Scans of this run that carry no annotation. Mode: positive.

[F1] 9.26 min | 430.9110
m/z,Abund (%)
87.0436,9
90.9774,28
107.9696,8
148.0042,7
158.9631,15
163.0145,11
178.8965,7
184.8890,13
186.0373,7
191.9013,11
214.2180,9
217.9993,13
220.8661,6
226.9133,6
226.9511,100
227.9549,7
233.0204,9
261.0833,9
267.1644,7
269.8744,7
270.8158,8
273.1678,11
275.0718,5
284.8213,7
296.8214,5
311.2964,9
316.9578,7
336.3260,5
362.2322,8
371.1765,6
410.3852,8
412.9179,5
415.2209,9
428.3404,6
429.2858,24
429.3106,24

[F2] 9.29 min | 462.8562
m/z,Abund (%)
90.9757,38
158.9646,43
158.9883,7
159.9666,7
197.0745,6
198.0683,8
206.0935,6
226.9510,100
228.9519,6
232.9030,10
255.8734,6
259.0545,6
299.0290,5
305.9992,6
327.0448,8
346.2408,8
346.7850,9
347.7856,5
348.0821,8
350.8031,8
352.7993,6
355.9709,7
365.8015,5
379.0619,10
382.9583,6
392.3954,8
392.8719,9
393.2595,7
427.2953,10
446.9771,5
447.2607,7
449.3312,7
461.1990,5
461.2595,5
461.3314,9

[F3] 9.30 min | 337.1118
m/z,Abund (%)
82.9473,6
107.0859,5
111.0774,4
122.9813,6
159.1527,5
200.9505,5
203.0609,4
208.9125,3
265.1664,3
276.9659,3
294.8778,6
294.9085,3
321.3164,6
335.1433,7
337.1082,100

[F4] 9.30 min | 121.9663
m/z,Abund (%)
120.9845,8
121.0681,13
121.9292,10
121.9657,100
122.0711,7
122.0977,19

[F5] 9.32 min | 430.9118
m/z,Abund (%)
90.9769,41
130.9687,6
140.0662,5
208.8966,6
210.0889,8
216.8988,9
216.9319,8
226.9519,100
283.1845,5
318.8674,7
321.1444,5
340.9980,6
342.7680,7
365.0076,6
390.9450,7
413.3135,6
428.3008,15
428.3687,5
429.2498,6
429.2869,31
429.3277,33

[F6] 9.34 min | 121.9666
m/z,Abund (%)
105.0683,5
116.9760,7
121.9655,100

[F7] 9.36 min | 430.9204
m/z,Abund (%)
90.9603,6
90.9748,38
151.0728,7
158.9637,37
162.0369,4
184.1685,5
191.9080,6
200.9053,6
208.9596,9
213.0462,4
220.9741,6
226.9514,100
240.0547,6
252.8775,14
282.9818,4
290.0977,4
294.9235,5
294.9473,6
295.1152,8
323.1158,6
329.8105,7
331.1586,10
346.9832,6
361.1477,7
362.9176,5
362.9419,8
364.9898,5
394.8574,6
428.3959,5
429.3243,4
429.3703,4

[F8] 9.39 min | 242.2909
m/z,Abund (%)
85.1002,50
107.9537,48
128.9565,77
131.0537,100
184.8886,52
202.9955,50
213.0767,59
224.1218,50
233.8981,52

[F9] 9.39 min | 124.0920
m/z,Abund (%)
82.9935,21
83.0593,100
97.0304,40
107.0608,31
116.9751,21
121.9646,54

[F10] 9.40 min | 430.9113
m/z,Abund (%)
90.9754,49
92.9790,7
126.0294,11
127.1469,5
157.0908,12
158.9658,27
190.9068,6
207.2079,7
222.9737,6
223.0930,7
226.9508,100
227.9508,14
228.9628,12
258.8936,5
274.8626,5
283.9660,6
284.8173,6
295.8814,7
296.0198,6
320.8651,5
361.1764,7
362.9301,6
385.7896,5
414.9861,6
428.2238,7
428.4134,5
429.2787,10
429.3307,5
429.3625,14
429.4086,5

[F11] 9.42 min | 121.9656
m/z,Abund (%)
121.9659,100
122.0974,6

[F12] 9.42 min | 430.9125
m/z,Abund (%)
80.9464,16
90.9766,49
119.0869,7
129.9865,9
132.9892,6
149.0187,8
158.9644,16
161.0565,6
162.9040,7
164.0671,7
165.0856,7
184.8895,13
192.9365,8
202.8747,6
206.8809,6
218.9175,10
226.9530,100
227.9610,9
227.9857,5
231.0629,6
250.9674,6
252.8501,7
261.0775,7
264.0134,11
301.1062,8
302.9708,6
318.7660,7
320.8663,6
322.1512,6
366.9933,8
425.9091,8
428.2643,7
428.3043,11
429.1613,6
429.2911,12
429.3278,15

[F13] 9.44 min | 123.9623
m/z,Abund (%)
83.0608,48
123.9621,100

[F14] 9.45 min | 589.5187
m/z,Abund (%)
90.9777,7
123.0416,7
137.0529,7
158.9637,6
184.8938,11
184.9811,9
210.9942,7
216.9222,18
224.9734,8
226.9501,10
227.9629,6
234.0980,5
234.9375,6
237.0796,6
243.9442,7
250.8542,5
252.8827,10
257.0575,5
258.9625,9
265.2522,6
307.2690,6
310.3148,10
311.2912,5
318.8733,9
391.1325,5
454.9855,7
522.9283,6
527.1082,5
556.0216,6
558.7228,9
587.3367,9
587.4150,6
587.4523,6
587.5114,24
587.5525,100
589.5225,76

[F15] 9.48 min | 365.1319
m/z,Abund (%)
80.9489,33
90.9757,22
145.0675,18
158.9597,18
207.1324,23
225.0981,25
226.9554,100
228.9535,37
244.2123,17
265.1496,27
269.1873,32
282.9955,19
307.0962,22
309.1473,20
310.9978,26
331.1767,20

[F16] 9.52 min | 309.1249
m/z,Abund (%)
80.9474,10
90.9745,14
125.0339,5
140.9019,6
158.9550,5
161.1208,6
181.9487,4
251.1301,5
268.3033,6
270.1736,4
284.9472,5
307.1495,20
307.1958,6
309.1289,100

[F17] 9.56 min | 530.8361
m/z,Abund (%)
80.9468,3
90.9762,23
120.9865,3
121.1026,3
157.0600,3
158.9632,16
176.9607,4
190.0170,6
190.8772,3
190.9730,3
200.9516,4
216.9213,5
223.1285,2
223.9462,3
226.9516,100
227.9611,7
228.9532,3
258.9829,3
269.8631,2
271.1541,3
276.1420,3
277.0241,3
284.8206,4
294.9368,3
304.9839,4
310.9537,3
318.9459,4
320.8554,3
325.1411,3
360.9872,3
362.8172,4
362.9413,7
393.0378,3
423.9902,4
491.9950,3
527.6095,2

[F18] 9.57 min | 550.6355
m/z,Abund (%)
80.9476,2
90.9743,4
107.9702,2
129.9858,2
158.9615,4
175.9534,2
179.0534,2
179.1465,2
184.8922,2
190.9107,2
195.1244,2
216.9219,5
226.9477,4
243.9313,2
246.9754,2
295.9131,2
296.3300,4
298.2745,2
298.3495,11
299.3507,5
300.1201,2
315.0804,2
316.9554,2
326.8637,2
349.0040,2
392.8891,2
440.1321,2
460.2165,2
481.2260,2
502.3217,2
504.9334,2
535.0736,2
547.3359,3
547.4683,3
548.4590,2
550.6321,100

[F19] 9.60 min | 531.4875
m/z,Abund (%)
88.9954,1
90.9761,8
158.9664,9
176.9733,1
184.8925,2
190.0191,2
190.8998,1
192.9028,2
206.8940,1
226.9518,53
227.9081,1
227.9536,3
228.9494,1
229.9629,1
233.9818,1
262.9907,1
266.1299,1
268.9983,1
292.0564,1
294.9217,1
296.8646,1
300.8929,1
362.9222,2
364.8163,2
394.8910,2
395.8554,1
396.9864,1
398.1818,1
400.1411,1
420.7893,2
460.3176,1
508.3408,1
529.2166,1
529.3514,2
529.5635,2
531.4863,100

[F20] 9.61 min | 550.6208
m/z,Abund (%)
80.9473,18
118.9692,19
140.0144,16
140.0687,22
158.9343,13
158.9694,12
159.2088,14
175.9446,12
184.8864,16
210.9682,19
213.1658,14
216.9227,70
218.9136,22
226.9464,32
235.9642,15
243.9453,25
280.9398,16
282.2850,13
296.3320,12
298.3494,100
315.1968,23
338.0383,22
344.2312,14
402.9573,23
416.9146,19
482.9950,16
505.9015,15
530.4578,12
532.2462,23
534.4234,13
542.6066,16
547.3321,18
547.5262,22
548.1217,14
548.6027,19
549.0215,30

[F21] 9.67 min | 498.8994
m/z,Abund (%)
80.9433,7
82.9429,6
87.0604,12
90.9758,12
158.9646,52
162.0177,9
162.9070,12
168.0369,8
177.0912,6
184.8887,14
191.9108,11
200.9017,6
201.0880,6
226.9512,100
227.9546,7
252.8758,7
261.1637,6
275.9678,6
284.8161,14
288.9726,7
320.8626,7
322.2296,9
326.8820,8
332.9776,6
338.8741,7
362.9256,13
365.0166,6
399.2335,9
419.0338,11
429.0469,6
432.9999,6
439.0432,7
457.9331,7
461.0588,9
496.2725,11
497.2412,12

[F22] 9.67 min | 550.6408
m/z,Abund (%)
80.9474,15
85.1002,13
90.9599,13
90.9752,12
140.0675,22
152.0938,11
154.9749,11
158.9612,32
175.9549,11
181.0540,20
212.0021,15
212.0893,12
216.9183,57
226.9531,25
243.9415,12
244.9909,18
258.1665,12
284.8869,13
287.8167,15
293.2182,14
298.3453,100
299.3495,27
356.3227,18
368.9506,13
413.2147,19
414.3376,15
448.3889,21
493.0518,15
504.8072,14
505.8700,15
513.3310,20
542.9893,22
547.3535,14
547.7186,20
548.3236,13
548.5286,27

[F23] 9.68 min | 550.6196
m/z,Abund (%)
90.9764,8
121.0996,11
132.9583,10
140.0702,11
158.9653,17
193.2059,13
200.9564,9
203.0507,9
212.0452,8
216.9252,27
226.9541,23
243.9377,22
278.0145,8
298.3461,100
326.8803,11
338.1090,11
340.1382,8
340.9568,9
348.0545,10
352.8016,9
386.9897,9
412.9729,10
423.0635,8
441.2123,10
445.0569,8
459.9340,10
460.3604,9
482.9911,11
483.9956,9
487.6527,8
489.5319,8
508.3247,8
547.3478,16
547.4702,11
548.5006,13
548.9946,8

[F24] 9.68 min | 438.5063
m/z,Abund (%)
79.9109,7
90.9752,14
121.0278,8
148.0042,7
162.9431,6
163.1118,9
185.8848,7
193.0741,6
226.9537,14
233.0332,13
252.8841,10
258.0038,9
259.0027,6
262.9720,12
269.0004,11
271.3137,6
272.9802,15
301.0110,6
304.0830,6
314.0482,11
354.9799,6
369.1431,14
372.9802,6
390.1587,6
397.0184,8
436.1380,8
436.4985,7
436.9826,5
438.5056,100

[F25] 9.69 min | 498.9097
m/z,Abund (%)
90.9786,8
158.9656,35
161.0156,11
170.0319,9
226.9158,7
226.9535,100
227.9419,8
228.9604,6
243.9445,9
326.8784,6
327.8881,5
328.9300,6
349.8042,6
361.9400,13
362.9173,13
364.9583,7
388.8427,9
420.9439,8
430.9079,6
430.9542,5
433.9500,6
439.0053,9
450.3234,6
456.8421,5
457.2767,6
461.3570,6
472.7089,11
476.9503,9
495.8238,7
496.8195,7
497.3202,9

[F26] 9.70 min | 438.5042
m/z,Abund (%)
148.9430,4
158.0179,7
167.0669,5
181.0816,6
184.8994,6
186.8919,5
189.0529,4
195.1025,5
236.9806,5
270.8564,6
283.0144,6
304.9762,6
310.8467,6
311.2082,5
326.9476,5
368.9277,6
371.1650,5
379.2175,4
438.5029,100

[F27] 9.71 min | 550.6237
m/z,Abund (%)
107.9522,2
143.0846,2
158.9667,4
179.0798,2
200.9517,2
218.9150,2
226.9570,2
243.9250,2
281.1282,2
297.2448,2
298.3489,15
299.3519,2
307.1538,2
308.9355,2
312.9754,3
313.8342,2
323.0140,2
338.1183,2
363.8745,2
382.8936,2
403.7804,2
417.0122,2
417.7440,3
422.9709,2
425.2714,2
431.0094,2
460.8561,2
481.2091,2
482.3087,2
486.9718,2
507.5106,2
509.0137,2
535.7919,2
547.9225,2
548.5326,3
550.6300,100

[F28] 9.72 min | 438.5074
m/z,Abund (%)
158.9638,8
184.8895,8
191.0121,7
197.0788,7
222.9832,6
226.9573,14
232.1028,8
263.0948,8
267.9833,8
282.9941,6
287.0616,5
299.1213,9
323.9534,8
354.2556,7
354.9796,5
388.9984,7
405.2761,6
436.4956,9
438.5052,100

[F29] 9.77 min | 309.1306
m/z,Abund (%)
90.9767,22
149.0135,6
151.9835,6
174.9383,5
184.8827,9
185.8964,7
192.1455,6
226.9437,6
227.0777,11
268.3052,9
309.1295,100

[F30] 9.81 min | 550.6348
m/z,Abund (%)
81.0339,2
84.9216,1
90.9758,1
153.0390,1
174.9995,1
175.9533,2
175.9994,1
190.8989,2
218.9137,1
226.9303,1
226.9551,5
236.9085,1
243.9429,3
298.3457,11
299.3282,1
299.3545,2
300.2670,1
309.3233,1
314.9581,1
316.8466,1
318.9912,1
357.1484,1
381.0078,1
411.9738,1
413.2722,1
414.8596,1
423.0744,1
424.9897,1
481.1779,1
530.9963,1
547.3739,1
547.4227,1
548.3342,1
548.4755,1
548.6129,1
550.6282,100

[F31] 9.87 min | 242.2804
m/z,Abund (%)
85.0987,34
90.9758,100
111.0698,33
115.0731,19
132.9694,20
133.9756,30
184.9912,37
193.0503,30

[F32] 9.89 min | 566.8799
m/z,Abund (%)
90.9739,7
148.0089,6
158.9622,25
171.0912,9
191.0641,6
226.9061,9
226.9525,100
227.9551,6
253.0117,6
264.2775,7
264.9922,9
272.1271,6
281.2845,7
282.2780,11
287.1017,7
294.9416,18
295.1551,6
296.2026,6
309.3169,7
310.3099,15
327.8840,9
332.9915,7
362.9265,9
366.8541,6
398.0415,7
430.9123,25
430.9957,7
431.9350,9
431.9732,6
432.3179,6
435.2381,9
452.8327,6
496.9693,6
564.3823,6
564.5809,6
564.6338,6

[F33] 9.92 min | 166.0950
m/z,Abund (%)
83.0597,15
84.0330,8
84.0465,11
108.0594,11
115.9648,10
124.0883,100
125.0704,19
149.0842,14

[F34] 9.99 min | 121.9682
m/z,Abund (%)
120.9574,7
121.9658,100
122.0695,6
122.0992,13

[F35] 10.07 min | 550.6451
m/z,Abund (%)
80.9456,11
101.0689,10
162.9926,17
181.1010,11
184.8886,11
201.1075,9
216.9215,18
226.9532,18
243.9451,10
259.9280,11
261.1430,9
264.2867,17
276.9499,15
284.2959,11
298.3494,100
299.3466,27
300.9868,8
315.1937,10
315.9625,11
336.9499,9
341.9782,9
346.9915,9
356.0160,10
368.8808,16
380.1105,12
413.2557,13
415.2906,10
444.3003,10
510.9917,8
535.5358,23
542.8491,8
548.6088,18

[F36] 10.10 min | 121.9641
m/z,Abund (%)
98.0060,7
121.9660,100

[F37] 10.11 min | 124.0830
m/z,Abund (%)
122.9666,1
123.0911,11
123.9635,7
124.0345,1
124.0867,100

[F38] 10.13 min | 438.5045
m/z,Abund (%)
82.9469,2
90.9737,3
104.0069,2
148.0103,2
151.0095,3
152.9651,4
175.0341,2
189.1463,3
190.0204,2
206.8908,2
216.9234,4
229.0682,2
231.1018,2
243.9392,2
251.1597,2
257.9458,2
273.1126,3
284.7364,2
300.9333,3
307.0379,3
321.8701,2
323.0073,3
324.0455,2
325.2208,2
368.9795,3
377.2900,3
390.9770,3
391.9050,2
391.9850,2
394.2369,4
419.4098,2
436.2214,2
436.9756,2
438.5041,100

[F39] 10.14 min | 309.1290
m/z,Abund (%)
90.9760,7
107.9647,7
132.9839,7
140.9667,7
165.0522,8
237.1129,7
239.0290,6
240.8102,8
261.0459,6
268.2721,11
269.0009,6
284.2195,7
307.1913,6
309.1313,100

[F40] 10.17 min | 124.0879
m/z,Abund (%)
81.0340,1
83.0607,2
124.0858,100

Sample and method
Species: Homo sapiens
Acquired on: impact
Clinical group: healthy
Extract: ethanol-water (9:1)
Material: feces
Time: day 0
Method: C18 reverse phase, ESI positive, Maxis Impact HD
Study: Malawi Legume Study
Tags: Stool, metabolomics
